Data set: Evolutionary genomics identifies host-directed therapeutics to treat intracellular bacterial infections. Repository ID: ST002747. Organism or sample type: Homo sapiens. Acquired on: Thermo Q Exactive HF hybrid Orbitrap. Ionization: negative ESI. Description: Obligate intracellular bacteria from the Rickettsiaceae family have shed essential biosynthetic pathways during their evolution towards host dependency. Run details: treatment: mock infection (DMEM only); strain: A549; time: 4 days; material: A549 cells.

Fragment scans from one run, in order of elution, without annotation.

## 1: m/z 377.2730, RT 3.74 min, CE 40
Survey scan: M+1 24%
| m/z | rel. int. |
|---|---|
| 66.2645 | 35 |
| 70.4139 | 30 |
| 70.8304 | 31 |
| 71.1250 | 31 |
| 90.4168 | 33 |
| 104.2200 | 36 |
| 163.0388 | 33 |
| 215.6274 | 38 |
| 234.4611 | 32 |
| 301.7817 | 100 |
| 301.8167 | 38 |

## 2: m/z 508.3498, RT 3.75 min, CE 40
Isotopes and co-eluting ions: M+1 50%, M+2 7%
| m/z | rel. int. |
|---|---|
| 51.0548 | 16 |
| 59.0123 | 17 |
| 61.9870 | 100 |
| 107.0289 | 15 |
| 116.8985 | 15 |
| 209.1511 | 18 |
| 301.7841 | 84 |

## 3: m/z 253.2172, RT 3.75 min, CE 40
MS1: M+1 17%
| m/z | rel. int. |
|---|---|
| 133.1069 | 1 |
| 253.2173 | 100 |

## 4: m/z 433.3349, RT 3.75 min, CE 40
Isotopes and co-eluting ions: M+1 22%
| m/z | rel. int. |
|---|---|
| 59.0125 | 100 |
| 61.0698 | 17 |
| 63.0835 | 17 |
| 130.9088 | 19 |
| 138.0103 | 17 |
| 153.1200 | 17 |
| 301.7787 | 25 |
| 410.8346 | 22 |

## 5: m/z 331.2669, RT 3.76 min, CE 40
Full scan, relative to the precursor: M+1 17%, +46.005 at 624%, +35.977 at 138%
| m/z | rel. int. |
|---|---|
| 60.9740 | 9 |
| 78.8938 | 8 |
| 112.9095 | 8 |
| 301.7750 | 13 |
| 301.8091 | 11 |
| 313.2570 | 22 |
| 331.2679 | 100 |

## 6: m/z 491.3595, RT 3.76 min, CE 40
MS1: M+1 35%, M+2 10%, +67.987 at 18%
| m/z | rel. int. |
|---|---|
| 181.7814 | 62 |
| 301.7857 | 100 |
| 313.0422 | 64 |
| 374.0278 | 65 |

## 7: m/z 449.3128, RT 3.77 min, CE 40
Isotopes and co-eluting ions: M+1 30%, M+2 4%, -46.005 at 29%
| m/z | rel. int. |
|---|---|
| 72.0784 | 63 |
| 231.0607 | 83 |
| 301.7791 | 100 |
| 351.0826 | 93 |
| 420.1062 | 77 |

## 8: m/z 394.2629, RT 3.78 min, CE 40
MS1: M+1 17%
| m/z | rel. int. |
|---|---|
| 59.0126 | 21 |
| 61.9872 | 100 |
| 85.8641 | 13 |
| 86.0185 | 18 |
| 301.7806 | 24 |
| 391.7048 | 14 |

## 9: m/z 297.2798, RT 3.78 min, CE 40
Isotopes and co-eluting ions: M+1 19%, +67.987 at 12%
| m/z | rel. int. |
|---|---|
| 107.1234 | 3 |
| 165.0274 | 2 |
| 181.2349 | 3 |
| 183.0112 | 9 |
| 251.8882 | 2 |
| 297.2794 | 100 |

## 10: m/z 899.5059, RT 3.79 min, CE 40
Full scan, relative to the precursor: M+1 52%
| m/z | rel. int. |
|---|---|
| 78.9580 | 14 |
| 279.2328 | 100 |
| 283.2453 | 22 |
| 301.7946 | 24 |
| 327.2331 | 32 |
| 340.2701 | 15 |
| 817.5033 | 61 |

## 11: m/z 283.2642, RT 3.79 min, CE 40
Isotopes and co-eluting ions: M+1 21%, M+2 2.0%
| m/z | rel. int. |
|---|---|
| 133.9196 | 1 |
| 283.2640 | 100 |

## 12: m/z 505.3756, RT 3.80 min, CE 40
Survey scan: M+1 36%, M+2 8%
| m/z | rel. int. |
|---|---|
| 59.0125 | 100 |
| 301.7959 | 8 |
| 445.3534 | 6 |

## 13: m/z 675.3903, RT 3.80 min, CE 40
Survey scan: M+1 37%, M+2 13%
| m/z | rel. int. |
|---|---|
| 58.9637 | 4 |
| 61.9871 | 100 |
| 70.8950 | 4 |
| 78.8914 | 5 |
| 137.0442 | 4 |
| 279.0531 | 5 |
| 301.7861 | 6 |
| 437.6553 | 5 |
| 589.3480 | 5 |

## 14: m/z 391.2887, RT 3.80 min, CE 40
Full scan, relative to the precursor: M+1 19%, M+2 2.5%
| m/z | rel. int. |
|---|---|
| 59.0126 | 100 |

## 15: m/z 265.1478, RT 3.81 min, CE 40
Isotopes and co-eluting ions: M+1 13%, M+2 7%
| m/z | rel. int. |
|---|---|
| 96.9589 | 90 |
| 265.1482 | 100 |

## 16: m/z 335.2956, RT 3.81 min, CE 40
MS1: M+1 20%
| m/z | rel. int. |
|---|---|
| 50.6266 | 4 |
| 72.3014 | 5 |
| 88.4759 | 4 |
| 107.7902 | 5 |
| 147.2518 | 4 |
| 301.7775 | 19 |
| 335.2960 | 100 |

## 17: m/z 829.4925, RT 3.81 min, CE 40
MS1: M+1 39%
| m/z | rel. int. |
|---|---|
| 61.9872 | 50 |
| 78.9580 | 82 |
| 233.2267 | 32 |
| 241.0120 | 44 |
| 253.2186 | 50 |
| 277.2166 | 33 |
| 291.2346 | 54 |
| 312.1271 | 27 |
| 693.3073 | 34 |
| 829.4946 | 100 |

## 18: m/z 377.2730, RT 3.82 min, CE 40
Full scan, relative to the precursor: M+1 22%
| m/z | rel. int. |
|---|---|
| 239.0587 | 21 |
| 261.8237 | 22 |
| 265.0038 | 20 |
| 266.7959 | 23 |
| 266.8643 | 22 |
| 301.7914 | 100 |

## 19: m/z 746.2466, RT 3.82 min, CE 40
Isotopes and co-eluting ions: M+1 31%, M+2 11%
| m/z | rel. int. |
|---|---|
| 61.9871 | 7 |
| 301.7848 | 6 |
| 311.2954 | 100 |
| 311.9750 | 8 |
| 515.5046 | 4 |
| 636.2789 | 80 |

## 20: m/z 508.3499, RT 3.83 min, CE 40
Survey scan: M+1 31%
| m/z | rel. int. |
|---|---|
| 59.0128 | 19 |
| 61.9870 | 100 |
| 74.9399 | 14 |
| 297.0142 | 15 |
| 301.7994 | 62 |
| 358.7004 | 16 |
| 368.3029 | 16 |

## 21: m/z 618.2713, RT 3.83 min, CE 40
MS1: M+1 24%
| m/z | rel. int. |
|---|---|
| 61.9870 | 25 |
| 68.9945 | 93 |
| 78.0675 | 19 |
| 112.9843 | 100 |
| 225.2695 | 19 |
| 245.9121 | 17 |
| 339.3258 | 23 |
| 363.4284 | 17 |

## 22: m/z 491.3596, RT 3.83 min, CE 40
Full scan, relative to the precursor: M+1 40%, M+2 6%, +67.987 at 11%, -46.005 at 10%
| m/z | rel. int. |
|---|---|
| 88.8826 | 56 |
| 95.9382 | 57 |
| 301.8038 | 100 |

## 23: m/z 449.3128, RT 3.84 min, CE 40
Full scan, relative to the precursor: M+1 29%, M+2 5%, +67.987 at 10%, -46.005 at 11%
| m/z | rel. int. |
|---|---|
| 53.9246 | 46 |
| 95.9389 | 46 |
| 163.1920 | 50 |
| 253.2167 | 64 |
| 281.2498 | 100 |
| 282.2474 | 60 |
| 301.7989 | 61 |
| 426.1950 | 59 |

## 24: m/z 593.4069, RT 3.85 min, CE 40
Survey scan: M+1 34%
| m/z | rel. int. |
|---|---|
| 51.9721 | 31 |
| 301.8064 | 100 |
| 441.4702 | 33 |
| 548.4696 | 37 |

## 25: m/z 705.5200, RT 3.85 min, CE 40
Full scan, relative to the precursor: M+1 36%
| m/z | rel. int. |
|---|---|
| 59.0128 | 14 |
| 61.9874 | 6 |
| 78.9579 | 100 |
| 147.9652 | 5 |
| 152.9945 | 7 |
| 168.0418 | 23 |
| 215.2513 | 7 |
| 253.2173 | 9 |
| 301.7834 | 19 |
| 414.4175 | 6 |
| 631.4852 | 57 |

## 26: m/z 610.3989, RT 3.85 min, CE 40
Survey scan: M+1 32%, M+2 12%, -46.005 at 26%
| m/z | rel. int. |
|---|---|
| 59.0128 | 7 |
| 61.9871 | 100 |
| 67.9127 | 8 |
| 84.9853 | 6 |
| 236.1108 | 7 |
| 277.7315 | 8 |
| 301.7900 | 12 |

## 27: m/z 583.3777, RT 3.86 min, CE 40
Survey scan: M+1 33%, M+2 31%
| m/z | rel. int. |
|---|---|
| 105.1272 | 62 |
| 142.9028 | 60 |
| 301.7910 | 100 |
| 394.2714 | 62 |
| 412.1223 | 71 |
| 469.6992 | 72 |

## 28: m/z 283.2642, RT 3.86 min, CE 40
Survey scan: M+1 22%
| m/z | rel. int. |
|---|---|
| 283.2642 | 100 |

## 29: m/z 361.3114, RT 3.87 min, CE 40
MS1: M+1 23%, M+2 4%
| m/z | rel. int. |
|---|---|
| 166.9355 | 3 |
| 267.8980 | 2 |
| 301.7973 | 14 |
| 361.3115 | 100 |

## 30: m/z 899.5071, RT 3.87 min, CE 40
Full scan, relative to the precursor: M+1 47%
| m/z | rel. int. |
|---|---|
| 78.9576 | 100 |
| 152.9951 | 35 |
| 171.0070 | 29 |
| 279.2336 | 29 |
| 281.2524 | 19 |
| 301.7982 | 26 |
| 389.2079 | 19 |
| 686.0316 | 19 |

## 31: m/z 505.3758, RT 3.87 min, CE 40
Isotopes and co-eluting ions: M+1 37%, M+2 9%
| m/z | rel. int. |
|---|---|
| 59.0126 | 100 |
| 301.7633 | 5 |
| 301.8040 | 11 |
| 445.3575 | 8 |

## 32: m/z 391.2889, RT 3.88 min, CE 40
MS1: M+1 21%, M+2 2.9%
| m/z | rel. int. |
|---|---|
| 59.0126 | 100 |
| 301.7906 | 7 |

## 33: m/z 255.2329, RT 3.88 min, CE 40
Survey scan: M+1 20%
| m/z | rel. int. |
|---|---|
| 106.0958 | 1 |
| 255.2330 | 100 |

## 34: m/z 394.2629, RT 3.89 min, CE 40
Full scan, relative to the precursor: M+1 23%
| m/z | rel. int. |
|---|---|
| 61.9871 | 100 |
| 215.7463 | 15 |
| 233.0794 | 13 |
| 289.9991 | 13 |
| 301.8017 | 33 |
| 302.7040 | 15 |

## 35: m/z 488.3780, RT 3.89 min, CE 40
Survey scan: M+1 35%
| m/z | rel. int. |
|---|---|
| 79.9564 | 18 |
| 91.1129 | 6 |
| 102.0029 | 6 |
| 124.0059 | 8 |
| 126.0706 | 6 |
| 249.3118 | 6 |
| 257.0821 | 6 |
| 301.7917 | 10 |
| 488.3775 | 100 |

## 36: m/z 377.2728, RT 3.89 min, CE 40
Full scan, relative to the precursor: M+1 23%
| m/z | rel. int. |
|---|---|
| 77.6268 | 20 |
| 92.0634 | 20 |
| 104.3663 | 19 |
| 117.5500 | 20 |
| 129.0354 | 20 |
| 223.6289 | 22 |
| 301.7922 | 100 |

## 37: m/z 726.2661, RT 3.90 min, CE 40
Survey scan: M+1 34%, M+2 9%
| m/z | rel. int. |
|---|---|
| 57.0538 | 5 |
| 68.9946 | 7 |
| 112.9848 | 8 |
| 118.9914 | 100 |
| 162.9813 | 41 |
| 204.2002 | 7 |
| 284.2614 | 9 |
| 301.7975 | 15 |
| 330.0789 | 6 |

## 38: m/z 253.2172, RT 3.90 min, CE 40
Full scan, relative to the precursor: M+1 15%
| m/z | rel. int. |
|---|---|
| 208.2846 | 2 |
| 253.2171 | 100 |

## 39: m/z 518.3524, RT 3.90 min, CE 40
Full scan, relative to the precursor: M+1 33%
| m/z | rel. int. |
|---|---|
| 121.9541 | 61 |
| 150.1159 | 9 |
| 249.1590 | 10 |
| 301.8065 | 37 |
| 325.8627 | 11 |
| 367.3585 | 45 |
| 378.6749 | 9 |
| 518.3504 | 100 |

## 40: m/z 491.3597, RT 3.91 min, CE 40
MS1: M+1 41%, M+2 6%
| m/z | rel. int. |
|---|---|
| 169.0918 | 36 |
| 301.7771 | 100 |
| 301.8154 | 73 |
| 344.9548 | 38 |

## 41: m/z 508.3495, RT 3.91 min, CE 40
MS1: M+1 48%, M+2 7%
| m/z | rel. int. |
|---|---|
| 52.9162 | 12 |
| 61.9869 | 100 |
| 138.9388 | 13 |
| 239.7757 | 13 |
| 301.8064 | 40 |

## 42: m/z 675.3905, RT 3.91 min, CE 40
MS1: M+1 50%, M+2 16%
| m/z | rel. int. |
|---|---|
| 61.9870 | 100 |

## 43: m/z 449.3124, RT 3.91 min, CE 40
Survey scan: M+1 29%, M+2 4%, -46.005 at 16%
| m/z | rel. int. |
|---|---|
| 51.7549 | 21 |
| 51.8385 | 19 |
| 52.5868 | 19 |
| 92.2959 | 25 |
| 147.6441 | 21 |
| 182.8015 | 21 |
| 301.7974 | 100 |

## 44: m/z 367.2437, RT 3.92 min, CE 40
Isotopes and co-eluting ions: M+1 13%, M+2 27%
| m/z | rel. int. |
|---|---|
| 50.2784 | 26 |
| 76.3837 | 26 |
| 107.4448 | 30 |
| 117.2998 | 30 |
| 301.8007 | 100 |
| 335.8832 | 26 |

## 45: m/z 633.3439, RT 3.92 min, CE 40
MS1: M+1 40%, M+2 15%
| m/z | rel. int. |
|---|---|
| 61.9870 | 100 |
| 193.7839 | 4 |
| 301.8035 | 5 |

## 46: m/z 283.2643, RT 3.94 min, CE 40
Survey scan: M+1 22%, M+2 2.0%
| m/z | rel. int. |
|---|---|
| 70.8141 | 1 |
| 283.2642 | 100 |

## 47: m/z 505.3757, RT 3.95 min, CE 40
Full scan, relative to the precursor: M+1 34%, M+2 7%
| m/z | rel. int. |
|---|---|
| 59.0125 | 100 |
| 301.7803 | 13 |
| 445.3542 | 10 |

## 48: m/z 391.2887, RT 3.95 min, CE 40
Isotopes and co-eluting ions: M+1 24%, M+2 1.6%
| m/z | rel. int. |
|---|---|
| 59.0126 | 100 |

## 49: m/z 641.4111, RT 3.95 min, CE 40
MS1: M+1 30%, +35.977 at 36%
| m/z | rel. int. |
|---|---|
| 78.9578 | 38 |
| 96.9591 | 65 |
| 142.9340 | 13 |
| 152.9947 | 22 |
| 251.2027 | 26 |
| 253.2170 | 19 |
| 283.9731 | 14 |
| 291.1625 | 13 |
| 301.7897 | 21 |
| 377.6751 | 16 |
| 393.8970 | 14 |
| 641.4078 | 100 |

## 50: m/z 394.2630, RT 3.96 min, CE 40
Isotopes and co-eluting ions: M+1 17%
| m/z | rel. int. |
|---|---|
| 61.9871 | 100 |
| 63.9314 | 15 |
| 91.9285 | 16 |
| 200.2505 | 19 |
| 286.2925 | 17 |
| 301.7974 | 29 |
| 325.3211 | 19 |
| 346.2041 | 16 |

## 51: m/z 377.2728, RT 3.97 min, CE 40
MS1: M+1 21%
| m/z | rel. int. |
|---|---|
| 86.1079 | 40 |
| 119.4464 | 49 |
| 140.4197 | 45 |
| 175.4595 | 46 |
| 301.7728 | 100 |
| 301.8129 | 84 |
